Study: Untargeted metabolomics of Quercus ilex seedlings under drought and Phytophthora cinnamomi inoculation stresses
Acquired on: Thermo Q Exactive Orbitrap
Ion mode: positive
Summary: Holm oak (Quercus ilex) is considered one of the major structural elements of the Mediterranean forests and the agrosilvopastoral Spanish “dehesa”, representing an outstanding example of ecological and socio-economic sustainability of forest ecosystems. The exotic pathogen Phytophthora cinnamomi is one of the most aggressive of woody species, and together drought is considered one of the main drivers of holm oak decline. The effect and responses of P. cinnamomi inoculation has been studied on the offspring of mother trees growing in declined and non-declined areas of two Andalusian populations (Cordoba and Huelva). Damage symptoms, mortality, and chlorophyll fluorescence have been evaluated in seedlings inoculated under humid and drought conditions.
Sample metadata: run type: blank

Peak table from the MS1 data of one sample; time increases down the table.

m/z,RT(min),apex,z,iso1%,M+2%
319.136,4.10,2.0e5,-,-,-
149.023,4.10,3.4e5,-,-,-
300.201,4.11,8.8e5,1,13,-
174.032,4.11,2.5e5,-,-,-
127.075,4.11,2.0e5,-,-,-
175.025,4.14,4.4e5,-,-,-
172.032,4.15,6.0e5,-,-,-
127.075,4.17,2.1e5,-,-,-
305.157,4.17,1.3e6,-,-,-
283.175,4.17,7.6e5,-,-,-
328.233,4.17,5.6e5,-,-,-
169.050,4.19,2.8e5,-,-,-
86.952,4.22,3.8e5,-,-,-
149.023,4.23,3.4e5,-,-,-
127.075,4.23,2.3e5,-,-,-
186.968,4.25,7.9e5,-,-,-
149.023,4.32,3.7e5,-,-,-
349.125,4.32,2.0e5,-,-,-
127.075,4.41,2.6e5,-,-,-
171.099,4.43,4.9e5,-,-,-
163.971,4.44,2.1e5,-,-,-
344.228,4.47,1.6e6,-,-,-
350.186,4.47,2.3e5,-,-,-
327.201,4.48,6.8e5,-,-,-
349.183,4.48,1.3e6,-,-,-
372.259,4.48,4.3e5,-,-,-
345.231,4.48,2.7e5,-,-,-
363.162,4.48,2.0e5,-,-,-
149.023,4.49,3.0e5,-,-,-
358.207,4.49,2.0e5,-,-,-
149.023,4.51,2.8e5,-,-,-
127.075,4.55,2.5e5,-,-,-
149.023,4.60,2.8e5,-,-,-
116.984,4.65,8.2e5,-,-,-
168.008,4.68,9.9e5,-,-,-
207.099,4.69,2.0e5,-,-,-
127.075,4.71,2.6e5,-,-,-
245.985,4.73,3.6e5,-,-,-
306.191,4.73,2.2e5,-,-,-
324.159,4.75,2.0e5,-,-,-
149.023,4.75,2.8e5,-,-,-
215.125,4.76,3.3e5,-,-,-
271.115,4.76,2.4e5,-,-,-
393.209,4.77,1.4e6,1,17,-
371.227,4.77,6.8e5,1,21,-
416.285,4.77,3.6e5,-,-,-
128.107,4.77,3.2e5,-,-,-
388.254,4.77,1.9e6,1,17,-
407.188,4.77,2.7e5,-,-,-
402.233,4.78,3.7e5,-,-,-
153.034,4.83,1.2e6,-,-,-
149.023,4.83,2.5e5,-,-,-
240.925,4.84,2.3e5,-,-,-
88.968,4.85,3.3e5,-,-,-
129.091,4.86,2.0e5,-,-,-
334.222,4.87,3.4e5,-,-,-
149.023,4.89,2.4e5,-,-,-
109.065,4.89,2.5e5,-,-,-
181.002,4.90,2.4e5,-,-,-
88.084,4.93,3.6e5,-,-,-
149.023,4.94,2.4e5,-,-,-
266.934,4.95,4.8e5,-,-,-
149.023,4.96,2.7e5,-,-,-
149.023,5.00,2.5e5,-,-,-
169.050,5.01,2.5e5,-,-,-
437.235,5.02,1.1e6,1,23,-
415.253,5.02,5.2e5,-,-,-
460.311,5.02,2.6e5,-,-,-
432.280,5.02,1.3e6,1,20,-
446.259,5.02,2.0e5,-,-,-
239.089,5.03,2.3e5,-,-,-
151.008,5.03,2.1e5,-,-,-
149.023,5.04,2.7e5,-,-,-
247.974,5.05,6.2e5,-,-,-
197.007,5.05,5.0e5,-,-,-
214.962,5.08,9.4e5,-,-,-
130.965,5.08,7.9e5,-,-,-
294.191,5.08,2.0e5,-,-,-
149.023,5.10,2.5e5,-,-,-
210.110,5.11,8.8e5,-,-,-
188.128,5.11,4.6e5,-,-,-
233.186,5.11,2.1e5,-,-,-
170.117,5.11,8.2e5,-,-,-
142.122,5.11,2.0e5,-,-,-
294.920,5.12,2.0e5,-,-,-
172.133,5.13,8.1e5,-,-,-
194.115,5.13,7.5e5,-,-,-
226.141,5.13,4.6e5,-,-,-
217.191,5.13,2.7e5,-,-,-
130.965,5.14,7.4e5,-,-,-
116.990,5.14,2.0e5,-,-,-
149.023,5.15,2.7e5,-,-,-
127.075,5.17,2.1e5,-,-,-
159.065,5.19,8.8e5,-,-,-
241.068,5.19,1.3e6,1,9,-
236.113,5.19,5.6e5,-,-,-
264.144,5.19,2.8e5,-,-,-
130.965,5.20,7.7e5,-,-,-
116.981,5.20,2.2e5,-,-,-
476.306,5.24,9.2e5,1,22,-
